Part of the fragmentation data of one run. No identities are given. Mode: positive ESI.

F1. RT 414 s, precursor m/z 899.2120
mz,intensity
899.208,100
881.208,1
675.147,1
470.105,1
470.081,2
469.084,14
411.041,1
265.103,1

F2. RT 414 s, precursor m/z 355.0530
mz,intensity
338.262,7
298.049,21
298.035,8
297.039,100
281.049,5
189.062,6
149.024,48
121.036,6

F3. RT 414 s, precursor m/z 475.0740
mz,intensity
447.141,43
418.078,10
418.058,26
417.059,100
415.252,11
402.124,13
372.179,9
359.012,21
347.015,9
303.253,10
302.744,11
269.033,15
268.718,19
268.213,9
265.106,35
251.028,21
229.049,94
210.995,15
207.066,10
177.087,11
171.009,10
114.098,10

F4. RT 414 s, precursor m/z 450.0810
mz,intensity
411.044,28
395.172,8
390.289,10
368.969,10
355.085,14
354.020,10
354.004,22
353.014,25
352.999,68
351.758,10
297.038,13
248.179,7
224.144,12
209.067,7
208.069,9
207.070,77
203.148,7
155.039,8
150.026,14
149.034,15
149.024,100
135.082,8

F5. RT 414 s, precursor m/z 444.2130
mz,intensity
437.231,29
427.238,60
403.189,26
398.153,25
352.774,25
344.073,34
341.156,23
335.837,23
322.131,24
300.128,45
293.202,21
289.138,24
267.096,25
265.826,26
261.134,40
257.173,23
207.068,25
160.054,21
123.079,28
112.114,19
99.045,100
74.062,20

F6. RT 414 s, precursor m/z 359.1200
mz,intensity
342.212,44
341.182,100
319.202,39
318.212,38
315.208,41
279.195,38
247.017,34
245.089,33
223.119,63
219.097,52
185.140,33
177.136,38
165.091,56
162.129,33
160.122,38
158.095,48
154.127,62
147.040,32
121.105,42
115.066,34
95.090,51
81.076,44

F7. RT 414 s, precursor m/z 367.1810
mz,intensity
350.207,9
327.174,10
327.144,100
321.172,8
310.167,7
309.165,43
308.205,7
286.113,9
285.109,11
281.132,6
271.081,6
267.120,10
241.170,8
226.174,8
225.115,7
220.964,13
209.123,9
181.091,6
177.088,7
149.057,8
149.019,8
83.086,6

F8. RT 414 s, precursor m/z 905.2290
mz,intensity
839.844,5
476.103,15
475.098,100
155.083,6

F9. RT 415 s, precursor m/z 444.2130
mz,intensity
427.241,46
409.178,55
403.214,45
403.129,35
387.199,34
362.960,35
358.151,30
349.182,71
343.068,34
298.104,40
270.126,46
267.193,67
259.143,33
250.128,55
199.095,38
163.090,38
123.081,100

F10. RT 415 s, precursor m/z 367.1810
mz,intensity
367.177,51
327.193,5
327.151,100
327.139,85
309.193,4
309.178,8
309.166,20
308.147,6
307.194,7
291.197,8
281.137,5
271.085,5
261.237,5
258.050,5
237.122,8
236.989,16
219.082,7
211.066,4
188.992,5
185.008,5
181.082,10
144.104,6

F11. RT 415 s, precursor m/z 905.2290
mz,intensity
905.216,8
887.401,5
864.799,5
840.264,20
655.303,4
551.633,6
476.261,5
476.093,4
475.100,100

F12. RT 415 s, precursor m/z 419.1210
mz,intensity
401.237,100
401.191,66
388.915,60
375.210,44
357.246,72
357.230,53
332.215,58
288.170,71
286.103,64
259.181,68
259.163,47
253.092,78
251.128,65
216.062,41
213.073,42
210.081,78
207.074,48
200.107,42
166.131,75
166.123,57
149.031,87
123.077,49

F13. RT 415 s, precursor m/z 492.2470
mz,intensity
475.214,25
454.330,29
453.122,100
448.267,30
435.226,17
433.177,17
417.296,22
406.122,19
403.136,23
400.162,17
387.208,20
385.160,18
377.163,29
374.152,17
370.697,16
337.020,17
320.266,15
320.149,16
255.039,18
253.094,17
243.190,19
207.071,28

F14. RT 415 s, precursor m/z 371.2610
mz,intensity
331.162,28
331.150,38
253.197,54
229.192,100
213.129,30
213.027,23
211.192,28
211.181,24
209.166,78
187.109,26
175.110,32
173.102,25
169.049,26
168.134,23
152.143,23
149.025,65
142.163,73
142.121,30
135.076,31
123.044,24
100.115,24
99.058,39

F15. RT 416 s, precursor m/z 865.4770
mz,intensity
865.479,100
863.243,1
849.501,3
830.455,1
826.476,1
809.195,1
790.273,1
777.318,1
747.966,1
741.314,1
729.711,1
712.302,1
652.270,1
577.296,1
571.326,1
544.744,1
509.128,1
436.242,1
363.249,1
265.168,1
174.149,1
117.095,1

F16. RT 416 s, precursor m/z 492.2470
mz,intensity
475.277,16
474.230,29
453.124,100
453.105,35
450.129,18
449.217,15
412.250,15
393.137,15
371.234,22
359.185,19
343.215,15
337.024,66
316.089,18
305.999,22
304.077,16
291.143,15
249.108,20
247.148,19
216.161,25
189.054,17
184.183,28
151.077,17

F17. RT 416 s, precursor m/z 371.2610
mz,intensity
371.261,42
331.164,39
330.147,27
319.243,21
281.163,23
253.187,33
229.199,69
228.087,30
224.142,20
211.188,40
211.173,30
211.062,21
209.167,65
195.106,21
180.135,35
168.147,27
149.025,70
149.019,41
142.163,100
142.152,58
121.071,31
121.028,20

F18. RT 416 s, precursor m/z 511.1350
mz,intensity
493.217,14
477.236,23
472.831,21
451.202,19
437.239,18
423.345,15
412.190,13
326.983,16
306.108,15
305.099,34
281.042,26
265.105,56
261.159,15
247.056,19
229.129,20
219.101,16
207.082,15
207.068,100
201.130,14
149.023,26
125.110,13
89.060,14

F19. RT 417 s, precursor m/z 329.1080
mz,intensity
312.260,35
248.180,38
240.027,32
231.215,25
229.116,25
224.117,33
205.984,38
204.985,100
180.075,59
179.089,33
173.115,25
171.088,31
161.136,24
161.097,74
143.082,38
141.134,50
131.087,24
128.059,24
115.059,24
105.074,29
95.048,33
84.865,29

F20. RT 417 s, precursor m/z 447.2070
mz,intensity
447.203,21
429.238,11
413.126,10
404.259,7
389.033,5
387.168,5
370.144,9
355.086,39
319.318,9
305.106,6
297.046,20
265.108,44
255.229,6
254.220,5
245.113,9
241.113,6
207.066,100
205.082,5
175.036,5
149.023,69
128.068,7
123.078,5

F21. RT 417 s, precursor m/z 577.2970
mz,intensity
568.315,42
567.800,34
560.232,36
548.789,31
548.303,100
546.824,41
536.195,33
518.279,63
479.227,32
457.235,45
451.215,30
445.245,37
444.268,29
426.669,53
379.199,55
375.217,38
364.172,29
363.169,30
328.165,44
191.119,32
182.158,32
149.100,32

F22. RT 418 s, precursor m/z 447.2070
mz,intensity
430.252,7
413.153,5
413.122,8
406.195,5
406.160,6
387.180,5
366.036,5
365.108,5
355.089,34
355.073,16
338.306,5
329.206,5
297.037,8
296.245,5
265.108,29
247.097,6
207.066,100
189.055,11
186.170,6
149.034,16
149.023,65
81.074,5

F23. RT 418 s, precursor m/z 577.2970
mz,intensity
568.801,36
568.314,100
556.799,31
548.310,61
548.292,51
546.418,40
541.269,48
535.982,30
534.072,35
519.790,23
476.211,23
442.223,25
428.238,33
366.186,32
351.149,25
309.673,25
268.215,23
237.076,22
225.161,23
214.223,46
171.082,29
136.043,25

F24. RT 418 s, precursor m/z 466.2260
mz,intensity
449.211,40
448.256,48
448.209,60
447.289,72
444.736,34
435.245,39
412.202,41
407.170,50
406.169,34
404.162,34
403.215,45
394.194,79
391.197,57
365.279,32
341.178,39
297.198,32
287.119,34
181.120,38
181.093,41
139.083,68
119.086,36
99.047,100

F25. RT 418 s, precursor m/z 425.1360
mz,intensity
407.204,43
385.195,100
384.175,58
382.190,38
380.193,47
367.113,57
354.250,41
320.194,56
307.157,44
301.146,43
247.060,43
228.081,50
219.107,56
219.097,59
213.138,39
195.099,46
173.090,49
165.063,39
144.107,46
141.065,61
112.109,46
82.985,46

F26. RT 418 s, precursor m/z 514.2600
mz,intensity
499.163,57
497.298,43
497.231,53
485.335,67
471.415,59
457.261,100
418.283,44
415.245,42
393.244,39
343.242,49
338.245,48
291.156,40
268.149,57
265.118,60
245.051,54
229.049,81
213.099,43
205.179,58
193.089,70
186.091,45
141.092,47
96.060,51

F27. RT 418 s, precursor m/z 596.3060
mz,intensity
588.816,46
579.246,67
567.299,54
566.776,79
553.339,51
547.781,85
532.273,44
530.279,47
481.265,62
459.259,52
425.214,47
377.159,100
376.120,49
342.099,63
324.248,54
302.979,56
272.126,57
254.068,65
226.192,62
209.132,45
141.091,44
98.101,65

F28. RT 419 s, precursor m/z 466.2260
mz,intensity
426.210,58
425.258,86
420.224,55
411.701,53
406.260,70
403.728,99
395.220,93
394.178,90
349.189,89
348.080,53
330.170,56
321.207,86
281.145,69
280.227,74
275.251,70
265.072,73
241.174,57
202.113,80
192.152,78
172.120,53
161.107,100
99.046,70

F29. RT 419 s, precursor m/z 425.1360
mz,intensity
425.137,52
383.182,32
382.207,34
367.119,63
354.118,35
307.148,38
295.145,33
292.102,29
283.148,32
283.084,32
264.031,36
257.087,32
247.058,100
238.093,38
228.091,52
223.101,31
219.102,41
219.093,34
157.091,32
153.093,35
147.046,35
100.074,31

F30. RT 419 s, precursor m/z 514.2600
mz,intensity
514.256,100
497.260,48
496.134,38
475.108,46
462.358,87
427.229,43
393.175,37
391.117,32
371.257,54
287.133,49
265.125,31
248.145,61
247.134,51
243.096,33
241.175,34
231.125,43
222.130,53
168.136,34
163.078,42
157.109,33
149.034,61
138.093,31

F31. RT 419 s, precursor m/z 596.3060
mz,intensity
587.783,28
579.306,81
570.335,28
568.213,33
567.794,37
565.814,45
552.285,31
551.270,29
537.290,30
524.765,42
490.169,28
410.318,100
398.131,28
394.203,40
343.208,46
286.221,28
281.100,30
234.119,37
209.115,31
195.106,34
193.114,36
130.084,39

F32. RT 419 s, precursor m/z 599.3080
mz,intensity
582.291,38
582.147,32
581.273,33
578.305,39
546.234,78
517.231,34
501.196,35
499.267,36
492.856,36
454.953,35
428.284,49
405.266,36
395.148,34
373.123,42
369.185,71
349.196,28
295.133,39
293.116,29
193.049,30
135.082,100
116.069,29
107.087,58

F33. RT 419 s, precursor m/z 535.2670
mz,intensity
519.270,62
518.306,97
517.284,69
517.259,66
512.752,66
477.230,94
460.188,64
454.233,64
453.218,67
432.278,98
410.656,87
408.943,69
361.173,92
292.153,59
291.113,67
289.127,64
268.219,100
254.186,86
229.061,75
219.150,61
195.027,61
179.032,89

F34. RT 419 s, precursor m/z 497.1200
mz,intensity
479.332,15
457.196,15
455.039,17
368.230,13
367.257,30
355.202,17
350.192,16
296.249,21
291.093,17
265.107,100
253.104,14
251.098,79
251.087,69
236.129,14
229.055,28
211.085,17
207.067,14
203.102,20
193.058,31
161.132,16
139.043,25
133.068,13

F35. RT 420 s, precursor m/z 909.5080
mz,intensity
909.517,100
901.981,3
893.534,7
880.828,3
858.496,4
852.919,3
837.480,2
812.433,9
773.727,3
768.210,2
758.766,3
565.299,3
560.268,3
531.208,3
509.851,4
473.044,5
373.182,3
341.071,2
275.179,3
205.116,2
145.065,4
109.036,3

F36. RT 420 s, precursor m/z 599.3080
mz,intensity
591.812,33
590.317,38
582.368,47
581.272,82
570.307,100
565.314,80
555.137,31
546.285,34
541.311,43
538.596,31
518.377,36
499.798,31
441.723,33
424.890,42
353.221,42
309.262,35
290.129,40
265.109,41
254.079,38
224.102,29
205.096,44
133.084,53

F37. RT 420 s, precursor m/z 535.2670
mz,intensity
518.346,66
500.248,50
472.865,55
444.301,54
423.231,43
421.306,86
406.208,67
385.205,43
335.126,54
333.218,51
322.206,46
308.139,54
265.147,60
262.260,70
247.076,46
210.151,59
205.146,43
205.063,80
187.116,100
161.068,63
109.001,47
89.068,72

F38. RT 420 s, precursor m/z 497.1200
mz,intensity
440.271,9
421.258,8
416.284,8
409.273,8
373.151,8
367.296,8
367.170,8
324.284,8
307.162,8
265.118,10
265.104,23
252.095,16
251.092,100
225.080,7
208.169,8
207.069,10
196.179,10
177.119,10
149.028,8
145.102,10
133.027,7
81.068,7

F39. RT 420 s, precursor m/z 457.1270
mz,intensity
417.170,5
400.113,5
399.116,5
399.100,12
383.240,5
381.223,6
374.244,10
342.075,23
341.067,100
327.108,9
297.054,5
297.041,17
233.079,5
220.897,5
207.064,8
193.061,9
193.053,24
193.043,5
189.059,32
150.030,13
149.025,38
95.053,5

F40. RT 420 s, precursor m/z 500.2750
mz,intensity
446.273,38
443.159,42
387.768,51
385.168,36
371.218,48
368.092,49
361.313,70
355.266,44
355.167,48
335.209,54
280.236,38
236.170,54
224.110,40
212.004,35
207.065,100
199.111,35
193.092,62
184.079,67
163.083,57
133.066,41
127.107,32
112.111,42

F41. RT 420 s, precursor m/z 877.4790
mz,intensity
877.473,100
859.490,2
859.369,2
829.426,4
824.424,3
817.364,2
799.921,2
792.286,3
785.854,3
746.497,2
577.391,2
572.238,3
567.098,2
555.309,2
548.271,2
523.302,4
516.049,2
514.183,3
344.131,2
304.175,2
207.066,2
197.107,2

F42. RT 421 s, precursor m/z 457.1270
mz,intensity
439.081,12
399.106,6
394.382,7
393.225,8
393.208,7
342.067,36
341.069,100
316.204,7
297.043,28
296.217,6
291.123,9
252.105,6
251.099,19
233.094,13
193.049,36
189.055,42
167.122,7
162.130,7
149.035,12
149.024,40
137.061,9
115.096,7

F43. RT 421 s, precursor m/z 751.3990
mz,intensity
751.408,100
743.842,1
743.418,1
733.428,1
724.890,2
706.275,1
702.834,1
643.230,2
636.299,1
632.103,1
565.830,1
549.737,1
499.270,1
493.264,1
489.255,1
374.215,1
325.123,1
270.148,1
258.128,1
205.125,1
156.042,1
104.107,1

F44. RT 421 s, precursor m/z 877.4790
mz,intensity
877.482,100
869.019,1
867.867,2
860.304,3
850.450,2
808.479,3
795.386,2
728.441,1
699.715,2
699.417,2
665.128,2
653.929,1
628.716,3
612.119,1
610.260,2
595.272,2
547.278,3
547.236,2
502.920,2
488.259,3
333.145,2
207.068,3

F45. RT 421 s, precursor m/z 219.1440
mz,intensity
204.158,9
204.147,6
203.144,100
188.117,10
187.111,10
173.107,8
161.133,16
147.115,5
147.081,5
146.115,8
145.102,13
133.101,33
129.075,10
121.103,12
121.097,9
119.092,12
119.084,22
107.086,6
105.072,15
93.070,6
91.060,18
79.059,7

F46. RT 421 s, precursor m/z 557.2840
mz,intensity
539.354,46
527.793,56
520.300,52
499.258,39
450.724,55
426.180,100
417.186,41
414.290,38
400.195,80
376.300,36
375.196,41
303.229,58
303.141,38
275.163,75
252.150,38
219.176,39
211.067,49
197.083,49
195.121,48
191.117,49
156.104,81
153.077,53

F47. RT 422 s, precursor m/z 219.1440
mz,intensity
204.161,7
204.148,14
203.153,33
203.143,100
187.113,13
175.152,11
173.102,6
161.133,17
161.101,7
147.123,7
147.111,9
145.100,11
143.081,10
133.109,8
133.101,31
133.066,6
121.101,30
119.088,28
119.078,8
107.085,6
105.073,9
95.087,6

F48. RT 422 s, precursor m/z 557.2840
mz,intensity
557.287,100
540.277,8
539.288,12
522.299,8
493.261,8
485.719,9
472.365,5
464.143,6
459.996,6
458.300,7
450.231,6
397.223,6
380.036,5
330.163,6
324.758,6
297.109,8
220.141,8
195.119,8
175.085,6
153.100,6
135.088,7
133.090,7

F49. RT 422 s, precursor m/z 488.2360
mz,intensity
479.273,25
472.364,23
470.224,27
448.964,43
448.269,23
447.257,26
445.225,32
399.169,25
347.109,32
318.160,23
317.160,25
271.143,27
265.118,22
233.077,22
232.150,24
225.110,26
203.150,23
185.076,20
149.033,37
123.083,29
101.068,20
99.045,100

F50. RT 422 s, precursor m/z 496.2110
mz,intensity
461.247,32
456.400,32
455.100,32
454.215,37
450.206,46
449.258,36
439.104,95
436.186,32
421.169,54
420.195,77
367.179,41
365.235,32
314.981,33
310.193,100
307.092,32
215.046,32
207.063,58
193.054,39
181.083,51
122.078,35
109.104,30
81.068,35

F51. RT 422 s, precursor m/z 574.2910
mz,intensity
565.811,100
565.310,36
557.279,47
547.249,32
546.282,47
545.292,90
515.224,74
427.183,35
423.294,32
397.867,35
367.119,35
347.183,39
303.160,47
292.943,39
282.101,30
250.122,39
231.148,31
205.118,39
133.094,31
130.070,34
108.066,33
89.066,81

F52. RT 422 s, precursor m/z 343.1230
mz,intensity
305.169,34
262.151,26
261.127,37
236.120,38
233.982,52
210.998,45
210.106,29
209.137,30
187.076,31
185.037,100
184.072,31
181.085,31
173.109,33
155.099,36
151.080,33
149.093,46
139.117,31
137.137,28
121.101,32
105.071,46
71.051,37
65.039,58

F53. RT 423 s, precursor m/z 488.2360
mz,intensity
471.306,37
470.343,40
470.266,34
459.230,34
445.264,66
444.190,34
439.489,44
375.180,36
355.088,68
348.183,40
342.211,38
299.164,70
286.188,36
278.118,41
263.121,34
227.109,41
214.074,45
180.087,70
178.117,34
159.123,38
104.112,42
99.046,100

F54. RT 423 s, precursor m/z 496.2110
mz,intensity
479.287,71
479.230,85
457.753,54
434.775,44
400.199,77
391.284,45
390.253,51
317.112,57
277.107,48
265.108,100
264.106,89
259.184,60
248.248,66
207.066,50
198.134,45
193.053,77
139.878,57
139.068,43
137.064,53
135.084,66
114.090,49
108.081,46

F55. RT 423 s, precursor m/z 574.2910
mz,intensity
565.827,96
565.810,45
558.186,47
529.105,54
527.301,49
527.073,44
516.297,79
515.310,57
508.182,46
326.162,43
323.107,51
319.154,100
274.151,62
265.109,43
253.159,63
233.173,64
175.137,52
139.118,49
131.081,85
113.065,63
112.113,76
105.045,68

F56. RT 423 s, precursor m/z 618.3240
mz,intensity
618.332,100
610.310,4
601.373,3
600.264,5
589.821,10
589.315,4
572.194,4
560.298,4
542.610,3
515.043,4
511.582,4
503.693,4
500.250,5
499.260,4
443.141,5
438.015,5
415.216,3
287.128,3
264.071,4
263.146,3
149.027,4
133.086,6

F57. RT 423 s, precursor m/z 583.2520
mz,intensity
575.353,25
566.174,29
454.173,89
453.217,53
452.274,24
424.203,38
423.202,71
417.726,100
412.200,40
393.139,43
369.054,29
361.316,38
355.235,40
323.156,23
262.112,28
251.179,61
222.120,29
210.094,26
193.054,26
183.064,25
161.100,44
121.097,29

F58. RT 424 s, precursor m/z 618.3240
mz,intensity
609.341,100
601.325,26
600.343,19
583.494,34
578.321,18
519.261,18
509.146,26
486.264,29
477.723,18
474.246,16
465.261,30
457.023,18
368.190,21
365.133,16
361.201,20
338.195,17
277.134,24
193.101,22
178.093,19
161.139,22
145.103,30
114.059,15

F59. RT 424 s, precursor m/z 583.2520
mz,intensity
566.359,48
565.351,49
560.292,57
554.605,44
542.245,84
537.321,69
508.762,49
454.167,55
451.227,43
450.274,45
435.269,51
428.220,46
423.198,59
409.180,100
397.196,44
395.169,42
356.163,43
286.138,49
229.174,42
228.165,52
203.109,44
112.093,55

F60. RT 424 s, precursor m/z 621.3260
mz,intensity
613.725,97
612.832,65
604.300,100
603.367,85
603.280,73
600.310,70
592.310,70
581.829,68
575.275,78
549.411,78
542.286,77
519.305,82
467.324,67
449.213,83
440.257,72
416.218,70
334.188,70
286.147,63
282.150,80
228.146,80
186.118,68
150.136,67

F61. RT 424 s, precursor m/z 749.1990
mz,intensity
749.209,100
732.301,2
713.343,2
706.411,2
689.426,2
689.317,2
673.269,2
667.938,2
601.558,2
601.201,5
598.229,2
587.270,3
580.249,9
520.354,2
455.729,2
448.247,2
445.270,3
439.221,2
396.109,2
387.207,4
308.270,2
177.118,3

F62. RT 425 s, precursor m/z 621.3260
mz,intensity
609.427,37
604.323,42
600.316,43
599.219,39
581.274,45
562.335,38
562.207,49
447.322,36
446.216,59
445.233,48
443.253,38
427.283,37
423.897,45
422.254,44
413.127,57
386.184,48
371.240,100
366.187,43
323.189,36
266.213,37
144.081,36
133.095,42

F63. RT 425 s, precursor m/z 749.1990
mz,intensity
749.210,100
740.996,4
733.464,3
731.339,3
718.026,4
717.257,3
706.971,2
654.716,3
654.389,3
634.284,2
608.326,2
563.806,3
559.348,5
503.228,4
481.260,3
458.250,2
414.240,3
369.203,3
354.211,6
351.196,3
282.141,3
208.109,3

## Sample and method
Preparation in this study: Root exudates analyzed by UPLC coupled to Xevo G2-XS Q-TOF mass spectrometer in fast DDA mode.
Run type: pooled QC
Dataset: CoverCrop RootExudates LCMS/MS DDA
